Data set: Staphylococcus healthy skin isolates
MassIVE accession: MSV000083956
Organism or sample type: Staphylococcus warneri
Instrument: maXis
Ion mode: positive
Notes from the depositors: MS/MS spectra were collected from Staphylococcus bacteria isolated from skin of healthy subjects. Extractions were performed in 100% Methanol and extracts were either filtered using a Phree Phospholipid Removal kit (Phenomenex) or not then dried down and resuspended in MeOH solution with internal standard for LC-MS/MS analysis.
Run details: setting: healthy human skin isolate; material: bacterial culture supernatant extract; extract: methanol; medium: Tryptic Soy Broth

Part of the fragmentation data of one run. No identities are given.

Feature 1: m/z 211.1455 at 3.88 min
{"peak_list": [[114.0870,3],[165.0727,9],[171.0305,5],[183.1451,31],[192.1566,7],[209.1707,8],[211.1473,100]]}

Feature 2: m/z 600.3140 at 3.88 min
{"peak_list": [[116.0688,48],[177.1028,8],[183.1465,22],[185.1483,11],[211.1435,43],[217.1396,9],[229.1139,9],[229.1546,45],[230.1151,100],[230.1600,17],[231.1204,15],[231.1620,9],[235.1477,12],[245.1202,14],[245.1435,27],[247.0826,11],[247.1205,92],[263.1378,25],[273.1370,18],[275.1138,76],[276.1196,15],[302.1496,9],[326.2071,40],[360.1936,63],[361.1977,14],[372.1684,53],[373.1622,9],[383.2265,10],[457.2545,16],[469.2584,11],[485.2518,64],[486.2578,19],[571.3065,8],[583.3287,9],[598.3328,19],[600.3196,68]]}

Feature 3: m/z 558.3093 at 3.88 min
{"peak_list": [[110.0639,14],[116.0676,25],[151.0488,19],[163.0252,20],[169.1266,16],[171.0853,17],[181.0626,18],[183.1322,14],[183.1505,17],[215.1438,31],[229.1534,100],[236.1403,45],[245.1079,26],[245.1348,21],[253.1420,19],[254.1438,14],[263.1452,17],[264.1059,29],[264.1346,54],[265.1384,25],[266.0912,16],[268.1265,16],[281.1411,15],[282.1396,15],[284.1194,15],[296.1829,20],[308.1687,17],[312.1718,15],[344.1308,14],[344.1736,14],[360.1900,51],[361.1949,16],[384.2074,14],[393.2414,14],[460.2992,23],[558.3161,16]]}

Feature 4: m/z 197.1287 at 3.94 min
{"peak_list": [[113.0697,15],[125.1174,15],[169.1200,12],[169.1392,13],[197.1310,100]]}

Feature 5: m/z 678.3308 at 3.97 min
{"peak_list": [[116.0709,8],[159.0871,7],[183.1507,27],[183.1879,10],[198.1258,7],[211.1454,68],[215.1438,14],[227.1080,10],[229.1398,9],[229.1588,19],[230.1139,20],[240.0529,22],[244.1297,12],[245.1086,17],[258.0597,54],[259.0745,12],[269.0808,12],[270.1483,8],[325.1376,100],[326.1471,21],[326.2101,48],[327.2110,11],[342.1831,9],[344.1760,9],[353.1387,59],[354.1458,9],[359.2196,9],[472.2902,8],[555.3475,7],[563.2842,19],[564.2728,9],[587.7979,7],[653.2885,7],[675.3044,7],[676.3401,7],[678.3359,65]]}

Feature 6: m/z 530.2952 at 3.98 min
{"peak_list": [[155.0808,7],[167.1171,9],[174.0092,8],[174.0916,7],[183.1486,8],[189.1217,10],[199.1474,8],[201.0665,9],[201.1190,10],[213.1075,9],[215.1419,11],[227.0584,8],[227.1114,8],[228.1110,8],[229.1125,10],[229.1550,100],[230.1559,11],[245.1110,8],[248.1112,7],[255.1043,14],[260.0660,7],[283.1056,10],[302.1515,13],[317.1313,8],[326.2038,8],[327.0889,8],[329.2285,7],[342.1623,8],[360.1983,9],[376.2122,9],[399.2068,8],[429.2137,8],[469.2859,8],[480.1712,9],[527.2708,13],[530.2980,30]]}

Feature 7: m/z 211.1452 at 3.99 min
{"peak_list": [[192.0581,9],[211.1437,100]]}

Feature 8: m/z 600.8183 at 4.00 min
{"peak_list": [[116.0666,10],[136.0804,12],[155.0819,18],[159.0638,11],[168.0998,19],[186.1272,23],[203.1009,12],[213.1552,14],[217.1320,11],[219.1476,10],[229.1558,100],[230.1088,13],[230.1535,18],[233.1173,11],[244.1272,9],[245.1286,15],[261.1332,28],[263.1376,24],[284.1280,12],[286.1771,33],[296.1818,13],[302.1530,15],[312.1321,10],[312.1648,15],[320.1523,15],[339.0529,9],[344.6676,13],[348.2105,13],[383.2255,31],[384.2137,13],[384.2364,17],[411.2281,32],[412.2317,26],[485.2950,14],[572.4224,11],[574.2926,20]]}

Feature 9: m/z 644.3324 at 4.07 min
{"peak_list": [[98.0603,20],[116.0720,35],[120.0815,20],[140.0708,18],[167.1189,37],[169.1381,26],[205.0917,20],[211.1488,26],[220.0841,19],[222.0853,22],[222.1476,21],[227.1024,23],[229.1534,100],[230.1093,32],[231.1103,19],[244.1293,57],[245.1182,28],[247.1169,29],[280.1053,18],[292.1815,20],[326.2082,29],[328.1750,21],[340.1089,23],[340.1940,35],[373.1956,18],[384.1759,21],[388.1966,31],[415.1919,21],[448.2291,21],[456.2763,24],[481.2432,20],[544.3382,21],[551.2865,21],[626.3140,37],[642.2786,21],[642.3445,23]]}

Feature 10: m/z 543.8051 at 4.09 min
{"peak_list": [[116.0461,10],[116.0708,100],[117.0727,13],[120.0802,5],[166.0851,3],[178.1317,4],[183.1459,7],[211.1216,4],[211.1441,7],[229.1559,32],[230.1185,5],[233.1293,5],[245.1027,3],[245.1283,6],[250.0934,3],[261.1329,8],[263.1378,4],[263.1751,4],[285.1566,4],[303.1214,4],[326.1968,6],[337.1680,6],[364.1734,4],[382.1812,3],[386.1798,4],[396.2613,3],[405.1723,4],[473.2738,3],[477.2169,4],[477.2612,5],[480.2714,3],[528.3269,3],[533.2442,5],[534.2469,4],[541.2636,4],[541.3079,4]]}

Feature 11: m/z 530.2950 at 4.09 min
{"peak_list": [[86.0986,29],[147.1004,13],[166.0838,16],[173.0996,12],[185.1702,13],[198.1658,14],[199.1085,13],[210.1272,13],[211.1448,16],[224.1758,14],[229.1577,100],[231.1660,11],[235.1182,11],[247.1577,13],[250.1174,13],[261.1268,12],[261.1602,11],[264.0476,15],[266.0490,15],[273.1340,20],[278.1140,14],[281.2047,14],[283.1129,29],[284.0955,12],[284.1285,12],[288.1409,13],[308.1560,14],[326.2188,11],[331.1021,11],[337.0821,12],[376.2157,15],[380.1750,14],[383.1702,13],[528.1965,14],[528.2603,22],[530.2963,47]]}

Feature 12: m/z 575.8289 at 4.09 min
{"peak_list": [[110.0735,32],[117.0734,47],[132.1013,39],[182.0378,23],[191.7891,32],[195.1116,38],[200.1409,38],[215.1386,50],[217.1349,39],[222.1193,31],[225.1384,22],[225.1653,21],[226.1101,22],[227.1023,75],[228.1376,42],[229.1206,33],[229.1533,87],[231.1304,41],[245.0727,23],[245.1298,53],[252.1704,24],[264.1354,29],[279.1871,23],[317.1761,22],[326.2025,26],[332.1042,22],[342.1831,36],[344.1823,100],[346.1851,33],[360.1930,51],[429.2353,21],[456.2614,21],[473.2776,57],[474.1985,22],[555.3325,29],[573.3051,32]]}

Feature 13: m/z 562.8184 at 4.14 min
{"peak_list": [[89.0616,13],[118.0901,16],[120.0801,30],[126.0567,11],[171.1481,17],[175.1099,12],[199.1062,24],[199.1452,36],[203.0924,10],[211.1517,10],[213.0965,12],[215.1246,12],[227.1032,23],[229.0942,13],[229.1496,30],[230.1177,16],[262.1696,17],[263.1299,11],[296.1626,13],[301.1498,16],[317.1935,12],[342.1796,23],[343.1771,11],[344.1783,100],[345.1498,11],[345.1776,16],[360.1915,15],[405.1978,14],[427.2589,11],[433.1714,12],[441.7302,12],[455.2603,25],[467.7171,13],[472.2896,14],[473.2617,19],[498.2695,10]]}

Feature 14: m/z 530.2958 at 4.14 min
{"peak_list": [[110.0739,11],[116.0728,14],[127.0855,11],[154.0911,10],[155.0705,13],[156.0760,11],[170.1013,16],[196.0985,17],[203.1397,18],[217.0727,13],[219.1372,12],[227.1210,22],[229.1541,99],[230.1265,11],[230.1635,20],[231.1593,12],[235.1345,13],[239.0892,9],[244.1315,11],[255.1122,21],[259.1397,13],[263.1357,25],[264.1275,19],[281.1223,13],[295.1138,13],[326.2651,14],[337.2021,13],[344.1256,14],[369.1884,9],[390.2433,15],[404.1705,10],[409.2007,9],[447.2088,9],[511.2764,16],[528.2280,15],[530.2919,100]]}

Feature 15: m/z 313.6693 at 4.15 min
{"peak_list": [[105.0647,3],[116.0716,88],[124.1208,3],[137.0952,4],[148.1086,3],[155.1019,4],[159.9792,4],[160.0535,9],[161.0469,3],[178.0648,18],[183.1502,5],[186.1041,4],[188.0488,10],[200.1637,14],[205.0703,3],[206.0554,30],[211.1490,4],[217.0722,3],[217.1385,4],[259.0256,3],[259.2125,4],[273.1348,100],[273.2357,5],[274.1398,13],[275.1191,4],[275.1525,4],[277.2129,13],[282.1573,3],[295.2245,9],[301.0691,4],[301.1279,31],[302.1432,6]]}

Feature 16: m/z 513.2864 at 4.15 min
{"peak_list": [[101.0755,27],[116.0721,26],[159.0736,19],[171.1533,16],[172.0273,16],[183.1456,14],[193.1090,13],[195.1140,13],[199.1443,18],[214.0888,16],[219.1480,14],[229.1600,38],[244.1248,17],[245.1149,100],[248.1125,16],[260.0956,12],[270.1919,13],[283.1072,41],[284.1580,16],[286.1251,13],[287.1277,14],[290.1969,17],[308.2036,14],[324.1653,13],[342.1490,13],[344.1241,22],[385.2289,17],[397.2583,15],[398.1216,13],[398.1762,20],[399.2201,13],[406.1991,16],[427.2819,14],[459.2831,18],[510.2654,18],[511.2578,14]]}

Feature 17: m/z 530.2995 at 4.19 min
{"peak_list": [[98.0581,13],[103.0548,15],[110.0705,24],[116.0767,16],[118.0645,16],[196.1418,19],[212.1339,15],[212.1532,19],[212.1779,14],[217.1425,22],[218.1571,15],[225.1605,20],[229.0752,24],[229.1571,100],[230.1402,14],[230.1609,29],[231.1420,15],[245.1879,16],[246.1445,14],[255.1154,28],[267.0768,20],[268.0888,15],[273.1379,13],[302.1008,17],[308.1902,14],[331.1099,18],[376.1899,17],[380.1592,21],[396.1814,14],[399.2050,16],[462.1219,18],[464.1306,20],[465.2400,16],[519.2489,16],[528.3176,16],[530.2951,79]]}

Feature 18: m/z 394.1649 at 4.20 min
{"peak_list": [[156.0835,30],[167.0412,13],[167.0721,29],[168.0875,19],[173.1204,16],[182.0907,12],[183.0826,11],[183.1502,13],[185.0836,12],[203.1229,11],[221.0854,11],[223.1604,10],[229.1085,14],[229.1555,13],[258.1168,18],[278.2196,10],[284.1589,11],[288.1415,19],[292.1339,27],[304.1404,37],[305.1390,17],[305.1767,14],[316.1346,49],[317.1343,29],[330.1449,33],[331.1560,17],[334.1441,65],[335.1491,11],[346.1328,11],[348.1643,10],[350.2026,13],[358.1381,12],[379.1526,15],[389.7668,12],[392.1170,22],[394.1666,100]]}

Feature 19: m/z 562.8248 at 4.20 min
{"peak_list": [[103.0518,14],[116.0740,21],[118.0908,21],[169.0231,13],[171.1486,40],[185.0944,19],[193.0951,19],[199.1098,21],[199.1488,41],[211.1417,25],[217.1299,11],[227.1036,58],[229.1581,100],[230.0862,15],[230.1132,15],[231.0629,14],[245.1163,26],[245.1359,35],[251.1531,14],[261.1668,12],[280.1447,11],[337.2033,12],[342.1779,19],[344.1789,57],[345.1745,18],[356.1280,11],[357.1365,13],[366.1765,12],[396.7948,11],[443.1743,11],[455.2671,18],[470.2129,11],[487.2740,14],[512.2656,13],[538.2052,12],[543.3077,13]]}

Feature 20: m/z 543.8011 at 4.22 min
{"peak_list": [[86.0983,15],[116.0725,100],[117.0759,18],[147.0788,21],[167.1301,16],[183.1301,14],[185.1642,13],[200.1283,17],[215.1370,42],[216.1462,34],[217.1328,14],[228.8539,18],[229.1527,49],[230.1168,13],[230.1672,16],[233.1433,51],[237.1394,16],[240.0638,14],[255.0870,13],[255.1188,19],[261.1332,21],[279.1365,15],[279.1558,16],[284.1574,13],[298.1062,13],[314.1746,14],[328.1354,19],[337.1729,19],[346.1945,14],[356.2092,14],[360.1783,23],[366.2151,16],[428.2205,13],[436.2730,16],[480.9877,13],[529.2347,15]]}

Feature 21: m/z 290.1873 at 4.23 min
{"peak_list": [[82.0497,16],[110.0719,15],[111.0617,10],[116.0722,51],[117.0713,17],[176.0217,20],[176.0828,15],[178.1303,12],[182.0470,5],[204.0802,17],[220.1377,15],[222.1137,8],[223.1594,13],[224.1573,9],[231.0482,12],[233.1394,15],[248.1281,29],[249.1448,21],[251.0036,5],[251.1484,14],[262.1967,4],[272.1277,9],[274.1302,14],[280.1316,13],[287.1559,12],[290.1866,100]]}

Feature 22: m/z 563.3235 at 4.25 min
{"peak_list": [[103.0543,9],[118.0733,16],[118.0840,18],[171.1542,22],[172.1554,12],[193.0911,20],[195.1060,16],[199.1070,9],[199.1480,26],[213.0833,10],[216.1476,14],[217.1214,9],[221.0948,27],[222.0962,12],[226.1227,10],[227.0982,14],[229.1498,26],[230.1150,100],[230.1543,21],[231.0977,9],[231.1244,27],[244.1400,15],[244.1741,8],[245.1181,17],[253.1951,8],[326.1739,8],[329.1795,16],[335.1198,11],[339.2141,8],[342.1778,22],[344.1830,77],[345.1859,21],[358.2170,11],[372.2335,8],[446.2095,11],[468.2502,14]]}

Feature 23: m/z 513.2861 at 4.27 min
{"peak_list": [[147.0976,21],[152.0712,20],[167.0646,26],[172.1553,35],[174.1252,30],[195.1930,22],[199.1385,59],[211.1409,23],[212.1674,25],[213.1219,91],[215.1360,78],[218.1349,29],[229.1551,100],[238.0973,20],[245.1118,94],[246.1287,33],[251.1369,22],[256.1470,23],[258.1533,21],[273.1954,74],[277.1031,22],[299.1931,23],[301.1978,50],[312.1394,20],[340.1902,20],[358.2176,28],[365.0999,33],[384.2115,21],[396.2462,27],[399.1463,26],[409.2852,23],[421.7025,27],[429.1770,20],[436.1822,27],[495.2599,27],[510.1982,24]]}

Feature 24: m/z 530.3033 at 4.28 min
{"peak_list": [[107.0660,14],[116.0655,19],[117.0643,13],[120.0771,11],[148.0605,13],[166.0905,34],[167.0926,16],[176.0923,12],[188.0690,16],[207.1136,14],[215.1437,15],[221.1388,18],[224.1066,12],[227.1175,16],[229.1555,92],[230.1592,34],[243.1431,15],[245.1705,15],[252.0565,18],[255.0428,12],[263.1359,13],[264.1589,33],[265.1628,17],[267.1199,11],[302.1657,29],[303.1603,13],[318.1719,14],[330.9144,12],[371.2090,13],[377.2181,14],[421.1457,12],[465.2381,14],[484.1454,12],[513.2207,15],[528.3033,19],[530.3040,100]]}

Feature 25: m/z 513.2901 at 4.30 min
{"peak_list": [[109.0783,16],[116.0756,17],[148.0626,19],[173.1279,16],[199.1213,13],[199.1457,14],[215.1402,13],[216.1087,13],[227.1090,17],[229.0766,15],[229.1543,24],[230.1227,14],[231.0797,12],[235.1119,17],[245.1142,100],[245.1671,18],[246.1287,15],[251.1317,17],[255.1179,16],[279.1654,11],[282.1312,13],[300.1830,12],[307.1404,14],[310.0539,14],[310.1168,12],[326.2021,13],[342.1830,12],[358.1951,15],[364.1371,12],[399.1928,12],[440.1543,17],[442.2509,14],[455.2660,14],[456.2701,14],[471.1248,14],[481.2591,13]]}

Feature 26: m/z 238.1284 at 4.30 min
{"peak_list": [[89.0577,4],[95.0887,9],[97.1003,5],[99.0790,5],[110.0655,4],[117.0882,4],[163.0767,8],[166.0818,5],[204.0825,5],[220.1240,4],[229.0450,4],[236.1516,6],[238.1291,100]]}

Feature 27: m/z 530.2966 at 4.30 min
{"peak_list": [[76.0408,11],[148.0589,13],[156.0877,15],[177.0702,8],[183.1504,12],[187.0855,10],[189.0824,8],[189.1073,14],[201.1005,8],[224.0378,9],[228.1624,12],[229.1065,20],[229.1547,100],[230.1189,15],[233.1273,11],[238.0532,8],[240.0778,9],[284.1464,8],[310.1205,9],[320.1554,9],[335.1985,9],[338.2120,8],[345.1845,12],[354.2765,9],[367.2456,9],[372.1559,9],[383.1020,8],[395.1479,9],[414.1965,9],[430.2283,8],[481.2216,10],[497.2480,8],[513.2836,10],[516.2423,9],[522.2712,11],[530.3007,48]]}

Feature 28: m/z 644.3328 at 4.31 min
{"peak_list": [[183.1488,3],[213.1251,9],[215.1442,4],[229.1561,100],[230.1583,19],[244.1307,5],[255.1085,4],[257.1521,12],[283.1096,9],[284.1112,3],[340.1843,10],[341.1932,3],[344.1644,3],[380.1563,5],[388.1923,9],[416.1835,10],[417.1910,3],[466.2587,3],[493.2578,7],[494.2477,3],[624.3600,3],[644.3320,22]]}

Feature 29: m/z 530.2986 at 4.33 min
{"peak_list": [[86.0863,14],[106.0451,8],[109.1075,7],[120.0779,17],[130.0518,10],[155.0848,8],[158.0611,10],[165.0593,9],[165.1040,9],[170.1527,14],[189.1130,8],[198.1358,10],[224.1169,10],[229.1577,100],[230.1479,7],[247.1519,11],[267.1313,14],[269.0045,10],[271.1424,22],[273.1452,10],[276.1656,9],[277.2233,10],[284.1094,10],[302.1501,12],[356.2353,10],[359.1333,7],[366.1351,8],[366.1783,9],[366.2066,10],[381.1822,9],[383.1967,8],[400.2019,9],[461.2883,9],[483.1690,12],[523.7791,9],[530.2972,54]]}

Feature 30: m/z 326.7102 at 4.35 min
{"peak_list": [[128.0686,20],[147.0683,13],[166.1252,13],[167.0570,31],[170.1176,4],[185.0684,53],[185.1626,12],[186.7720,6],[195.0554,13],[213.0660,100],[213.1616,9],[226.1209,13],[227.1000,19],[229.1576,11],[238.1059,12],[244.0898,19],[244.1317,72],[245.1097,9],[264.1705,7],[267.1697,11],[273.1420,12],[274.2456,11],[280.1466,42],[280.8376,4],[285.2795,13],[286.2761,9],[290.1839,9],[297.1730,8],[319.0988,10]]}

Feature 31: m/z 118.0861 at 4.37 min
{"peak_list": [[76.9270,15],[118.0876,100]]}

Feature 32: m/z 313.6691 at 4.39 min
{"peak_list": [[92.0572,5],[116.0720,95],[162.0697,5],[163.0678,6],[166.1221,5],[170.0817,7],[181.0844,6],[182.1464,5],[183.1477,9],[184.1306,6],[188.0471,14],[189.0559,9],[199.1059,6],[206.0161,6],[206.0590,39],[211.1425,14],[214.0943,7],[217.0718,19],[231.0780,11],[231.1254,17],[232.0922,7],[233.0974,6],[239.1317,6],[242.1672,5],[255.1140,6],[265.1229,7],[269.1025,7],[273.0536,5],[273.0944,10],[273.1361,100],[274.1081,11],[274.1399,29],[285.1094,10],[301.1283,34],[301.1812,6],[302.1342,25]]}

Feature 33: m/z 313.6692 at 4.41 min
{"peak_list": [[86.0993,16],[106.0645,15],[116.0693,93],[121.1000,14],[165.1343,13],[166.7904,8],[170.1023,13],[183.1355,11],[185.0474,20],[205.0539,16],[205.0746,17],[205.1014,10],[206.0171,20],[206.0603,22],[211.1325,15],[214.0532,7],[217.0785,33],[218.0632,10],[233.1331,18],[252.1544,23],[270.1487,10],[273.0676,9],[273.1323,100],[273.8884,4],[274.1154,15],[275.1394,13],[281.0523,19],[289.1012,10],[289.9926,8],[296.2269,10],[297.0887,12],[301.1339,62],[301.2656,6],[302.1343,23],[307.0722,13],[312.1456,20]]}

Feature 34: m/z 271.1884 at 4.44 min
{"peak_list": [[183.1524,14],[211.1359,13],[215.0472,22],[235.0861,10],[253.1959,14],[255.1707,12],[271.1855,100]]}

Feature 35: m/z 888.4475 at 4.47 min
{"peak_list": [[167.1195,33],[183.1082,27],[209.1224,23],[213.1170,25],[215.1432,35],[227.1034,27],[229.1557,37],[230.1635,32],[251.1382,41],[256.0833,24],[269.1499,25],[278.1859,28],[286.1859,31],[307.1332,23],[322.2585,23],[326.2141,41],[342.1748,24],[356.1606,23],[359.1630,38],[383.2346,100],[424.2550,23],[428.2171,25],[449.2824,32],[470.1956,33],[474.2270,24],[489.7103,29],[512.3069,26],[513.2900,23],[529.2058,26],[554.3416,23],[560.2334,28],[561.3145,26],[585.7841,31],[627.3372,25],[844.0143,72],[884.4658,24]]}

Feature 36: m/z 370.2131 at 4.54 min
{"peak_list": [[132.0883,3],[132.1019,6],[160.0689,4],[178.0580,10],[179.0639,3],[183.1481,4],[188.0452,11],[206.0571,15],[211.0963,4],[211.1443,10],[217.0772,4],[226.1700,4],[229.0808,3],[229.1533,100],[230.1550,9],[273.1346,92],[274.1373,13],[275.1320,4],[297.1630,3],[301.1328,40],[302.1355,10],[333.2044,3]]}

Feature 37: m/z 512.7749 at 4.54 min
{"peak_list": [[148.0562,9],[159.0958,9],[170.1167,9],[171.1227,11],[171.1494,21],[179.1074,10],[199.1091,10],[199.1398,13],[200.1320,7],[204.1254,9],[205.1186,21],[213.1220,11],[216.1434,7],[217.1390,13],[229.1607,13],[231.1633,7],[240.1082,13],[244.1208,8],[245.0907,12],[245.1171,100],[246.1227,17],[247.1091,18],[273.1265,11],[280.1418,18],[292.1155,7],[295.1638,12],[296.2058,8],[317.1493,10],[336.1993,11],[348.1306,14],[358.2106,10],[369.1269,7],[401.2286,9],[455.2837,8],[472.2858,7],[487.2920,11]]}

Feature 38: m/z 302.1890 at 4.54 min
{"peak_list": [[117.0750,9],[121.0685,9],[130.0533,11],[136.1132,7],[137.1179,11],[148.0615,10],[157.1182,10],[173.1056,14],[198.0850,13],[239.0258,14],[256.1768,8],[257.1871,11],[258.0556,12],[259.2441,10],[261.1773,8],[278.0464,8],[279.0474,8],[285.1782,7],[300.1176,9],[302.1876,100]]}

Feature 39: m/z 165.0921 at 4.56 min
{"peak_list": [[120.0821,7],[124.0804,4],[131.0503,7],[135.0345,7],[138.0590,2],[147.0851,3],[149.1001,4],[165.0931,100]]}

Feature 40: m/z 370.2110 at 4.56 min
{"peak_list": [[127.0720,14],[160.9940,19],[168.0966,16],[188.0432,28],[206.0561,16],[209.1145,17],[211.1364,8],[215.1598,11],[229.1512,100],[230.1755,16],[232.0272,12],[243.1953,10],[243.9499,14],[253.1783,10],[254.1032,16],[255.8093,9],[256.0143,13],[261.0938,4],[264.7781,5],[273.1245,66],[274.1061,12],[274.1420,9],[301.1193,22],[302.1301,9],[317.2025,11],[323.0744,9],[328.0562,9],[347.0323,13],[354.1565,25],[365.0239,18],[368.0576,9],[368.1558,8]]}
